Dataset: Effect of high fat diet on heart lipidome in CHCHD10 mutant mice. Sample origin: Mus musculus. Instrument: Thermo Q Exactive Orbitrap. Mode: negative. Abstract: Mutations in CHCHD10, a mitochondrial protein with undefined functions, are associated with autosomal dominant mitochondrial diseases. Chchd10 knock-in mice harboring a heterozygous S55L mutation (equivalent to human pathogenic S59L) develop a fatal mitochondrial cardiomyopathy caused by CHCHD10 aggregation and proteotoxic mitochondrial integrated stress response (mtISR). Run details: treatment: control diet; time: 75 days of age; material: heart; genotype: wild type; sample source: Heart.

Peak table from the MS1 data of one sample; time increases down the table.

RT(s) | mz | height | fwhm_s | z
946 | 740.523 | 7.6e4 | 8 | -
946 | 864.576 | 7.4e4 | 14 | 1
946 | 892.563 | 5.6e4 | 8 | -
946 | 911.498 | 5.5e4 | 10 | -
946 | 890.554 | 5.4e4 | 9 | -
947 | 1585.118 | 1.6e5 | 7 | 1
947 | 960.537 | 1.1e5 | 8 | -
947 | 842.496 | 9.8e4 | 9 | -
947 | 873.499 | 7.2e4 | 10 | 1
947 | 741.525 | 5.9e4 | 17 | -
947 | 1543.064 | 4.7e4 | 7 | 1
948 | 1012.550 | 2.4e5 | 7 | 1
948 | 820.551 | 2.3e5 | 10 | 1
948 | 961.550 | 2.0e5 | 8 | -
948 | 856.508 | 2.0e5 | 8 | -
948 | 1029.539 | 9.7e4 | 7 | -
948 | 928.545 | 8.6e4 | 8 | 1
948 | 1080.541 | 7.4e4 | 5 | -
948 | 823.550 | 5.1e4 | 7 | -
948 | 219.147 | 5.0e4 | 6 | -
949 | 834.530 | 4.5e5 | 12 | 1
949 | 1221.747 | 3.9e5 | 10 | 1
949 | 866.548 | 3.7e5 | 8 | -
949 | 1006.533 | 1.4e5 | 7 | 1
949 | 876.489 | 1.2e5 | 7 | -
949 | 810.567 | 7.2e4 | 5 | -
949 | 990.556 | 5.3e4 | 6 | -
949 | 725.477 | 4.9e4 | 10 | -
949 | 805.537 | 4.4e4 | 6 | -
951 | 924.560 | 4.1e5 | 10 | 1
951 | 778.570 | 1.2e5 | 9 | 1
951 | 803.551 | 1.0e5 | 12 | -
952 | 736.493 | 4.7e5 | 14 | 1
952 | 986.536 | 3.2e5 | 7 | 1
952 | 806.536 | 2.2e5 | 16 | -
952 | 1568.069 | 2.1e5 | 7 | 1
952 | 1594.086 | 1.8e5 | 12 | 1
952 | 1559.103 | 1.7e5 | 8 | 1
952 | 908.519 | 1.3e5 | 7 | -
952 | 221.154 | 9.2e4 | 10 | -
953 | 869.555 | 4.5e5 | 30 | 1
953 | 934.524 | 3.9e5 | 28 | 1
953 | 1366.978 | 1.7e5 | 155 | -
953 | 980.676 | 1.3e5 | 8 | 1
953 | 1055.539 | 1.2e5 | 3 | -
953 | 1581.079 | 1.0e5 | 7 | 1
953 | 811.534 | 8.8e4 | 7 | -
956 | 1205.752 | 4.3e5 | 14 | 1
956 | 212.768 | 1.4e5 | 15 | -
957 | 847.534 | 4.1e5 | 11 | 1
957 | 850.909 | 2.8e5 | 8 | -
959 | 212.519 | 2.4e5 | 9 | -
960 | 212.392 | 6.1e4 | 10 | -
960 | 213.144 | 5.8e4 | 14 | -
961 | 212.893 | 4.1e5 | 13 | -
961 | 950.578 | 2.8e5 | 11 | -
961 | 747.497 | 1.7e5 | 9 | -
961 | 761.495 | 9.2e4 | 11 | -
961 | 796.514 | 8.4e4 | 16 | -
962 | 850.427 | 3.9e5 | 15 | -
962 | 902.531 | 2.8e5 | 28 | -
962 | 1433.061 | 2.1e5 | 6 | -
962 | 998.491 | 1.7e5 | 22 | -
963 | 1434.064 | 4.0e5 | 5 | -
963 | 980.516 | 3.8e5 | 23 | 1
963 | 733.504 | 2.1e5 | 11 | -
963 | 834.565 | 2.0e5 | 9 | 1
964 | 850.915 | 2.5e5 | 8 | -
964 | 1055.542 | 1.6e5 | 8 | -
965 | 814.561 | 6.2e5 | 15 | -
967 | 1568.067 | 1.3e5 | 8 | -
967 | 1572.110 | 1.2e5 | 6 | -
968 | 1544.069 | 3.2e5 | 12 | 1
969 | 859.534 | 6.2e5 | 15 | -
969 | 1006.532 | 1.4e5 | 6 | -
969 | 964.543 | 1.2e5 | 10 | -
970 | 921.559 | 2.0e5 | 20 | -
970 | 774.537 | 1.6e5 | 8 | -
970 | 1266.982 | 1.2e5 | 18 | -
970 | 776.521 | 1.0e5 | 9 | -
970 | 1037.496 | 8.9e4 | 6 | -
971 | 1221.747 | 2.1e5 | 10 | 1
971 | 1569.072 | 9.2e4 | 13 | 1
971 | 235.926 | 8.8e4 | 8 | -
971 | 1000.491 | 7.9e4 | 6 | -
972 | 866.546 | 3.6e5 | 15 | -
972 | 712.493 | 2.4e5 | 13 | -
972 | 695.464 | 1.3e5 | 14 | 1
972 | 961.549 | 1.1e5 | 10 | -
972 | 219.147 | 5.3e4 | 12 | -
973 | 893.567 | 5.1e5 | 16 | 1
973 | 977.539 | 3.7e5 | 12 | 1
973 | 1576.074 | 3.1e5 | 10 | 1
973 | 694.482 | 3.0e5 | 10 | 1
973 | 806.496 | 2.1e5 | 15 | 1
973 | 844.549 | 2.1e5 | 13 | 1
973 | 1012.550 | 1.9e5 | 7 | 1
973 | 808.546 | 1.3e5 | 20 | -
973 | 797.535 | 1.1e5 | 15 | -
973 | 960.536 | 1.0e5 | 12 | -
973 | 928.545 | 9.9e4 | 8 | -
973 | 830.497 | 8.9e4 | 6 | -
973 | 833.511 | 8.6e4 | 3 | -
973 | 765.521 | 7.2e4 | 15 | -
973 | 783.518 | 6.8e4 | 8 | -
973 | 854.489 | 5.1e4 | 6 | -
975 | 838.501 | 4.8e5 | 10 | 1
975 | 935.534 | 3.1e5 | 16 | 1
975 | 822.566 | 2.3e5 | 8 | 1
975 | 908.520 | 1.5e5 | 8 | -
975 | 926.591 | 1.0e5 | 6 | -
975 | 221.154 | 7.9e4 | 15 | -
975 | 1207.759 | 7.1e4 | 9 | -
975 | 1002.508 | 6.9e4 | 7 | -
976 | 1205.752 | 3.3e5 | 10 | -
976 | 986.535 | 3.0e5 | 16 | 1
976 | 694.994 | 2.1e5 | 24 | 1
976 | 836.581 | 1.3e5 | 9 | 1
976 | 249.978 | 1.2e5 | 16 | -
976 | 928.606 | 9.6e4 | 14 | 1
976 | 724.493 | 8.8e4 | 10 | -
976 | 953.536 | 7.3e4 | 7 | -
976 | 379.268 | 6.5e4 | 12 | -
976 | 965.542 | 5.9e4 | 8 | -
977 | 789.527 | 5.8e5 | 13 | -
977 | 839.544 | 2.7e5 | 8 | -
977 | 855.491 | 1.4e5 | 9 | -
977 | 713.496 | 1.3e5 | 9 | -
977 | 645.450 | 1.2e5 | 15 | -
977 | 792.550 | 1.1e5 | 7 | -
977 | 721.481 | 9.1e4 | 10 | -
977 | 1003.522 | 8.0e4 | 7 | -
977 | 525.463 | 6.9e4 | 10 | -
977 | 340.203 | 5.7e4 | 14 | -
977 | 951.524 | 5.5e4 | 8 | -
977 | 309.170 | 5.5e4 | 12 | -
977 | 265.147 | 5.1e4 | 14 | -
977 | 786.565 | 4.9e4 | 10 | -
978 | 1473.081 | 1.3e5 | 7 | 1
978 | 294.179 | 7.4e4 | 15 | -
978 | 930.660 | 7.0e4 | 6 | 1
978 | 547.508 | 6.1e4 | 7 | -
979 | 767.519 | 1.6e5 | 13 | 1
979 | 1557.091 | 1.0e5 | 8 | -
979 | 233.154 | 9.4e4 | 10 | -
979 | 650.949 | 8.1e4 | 20 | -
979 | 804.520 | 7.3e4 | 9 | -
979 | 651.951 | 6.3e4 | 8 | -
980 | 1553.126 | 6.7e5 | 8 | 1
980 | 883.537 | 3.5e5 | 13 | 1
980 | 887.556 | 3.1e5 | 22 | 1
980 | 778.538 | 3.0e5 | 8 | -
980 | 832.544 | 2.7e5 | 7 | -
980 | 1453.098 | 1.1e5 | 8 | 1
980 | 732.498 | 1.0e5 | 5 | -
980 | 690.508 | 9.2e4 | 10 | 1
980 | 629.514 | 6.3e4 | 8 | -
980 | 646.454 | 5.1e4 | 5 | -
980 | 242.176 | 4.6e4 | 13 | -
982 | 1450.132 | 5.7e5 | 7 | 1
982 | 831.527 | 1.9e5 | 6 | -
982 | 877.528 | 1.9e5 | 8 | 1
982 | 675.521 | 1.7e5 | 10 | 1
982 | 799.539 | 1.7e5 | 7 | -
982 | 1518.119 | 1.6e5 | 6 | 1
982 | 1579.147 | 1.3e5 | 8 | 1
982 | 297.153 | 9.2e4 | 26 | -
982 | 945.512 | 8.1e4 | 9 | -
982 | 888.646 | 7.5e4 | 6 | -
982 | 849.541 | 7.5e4 | 5 | -
982 | 1467.121 | 6.5e4 | 5 | -
982 | 899.514 | 4.9e4 | 6 | -
983 | 892.488 | 1.6e5 | 9 | 1
983 | 784.516 | 8.2e4 | 15 | -
983 | 326.187 | 6.5e4 | 14 | -
984 | 809.519 | 6.7e5 | 9 | 1
984 | 1559.079 | 2.3e5 | 7 | 1
984 | 805.538 | 2.1e5 | 20 | -
984 | 716.501 | 1.6e5 | 8 | -
984 | 346.055 | 1.3e5 | 17 | -
984 | 634.881 | 9.1e4 | 8 | -
985 | 924.499 | 3.8e5 | 8 | 1
985 | 918.479 | 3.4e5 | 14 | -
985 | 902.521 | 2.8e5 | 8 | 1
985 | 339.200 | 2.5e5 | 24 | -
985 | 720.497 | 2.3e5 | 12 | -
985 | 919.505 | 2.2e5 | 7 | 1
985 | 806.538 | 1.8e5 | 13 | -
985 | 936.453 | 1.5e5 | 7 | -
985 | 312.172 | 4.5e4 | 17 | -
986 | 979.453 | 3.6e5 | 9 | 1
986 | 833.892 | 1.9e5 | 9 | -
986 | 934.456 | 1.5e5 | 7 | -
986 | 473.282 | 1.0e5 | 6 | -
986 | 208.511 | 8.4e4 | 8 | -
987 | 208.635 | 4.4e5 | 10 | -
987 | 1566.072 | 3.4e5 | 9 | 1
987 | 231.931 | 3.2e5 | 21 | -
987 | 835.426 | 2.2e5 | 8 | -
987 | 208.886 | 2.0e5 | 9 | -
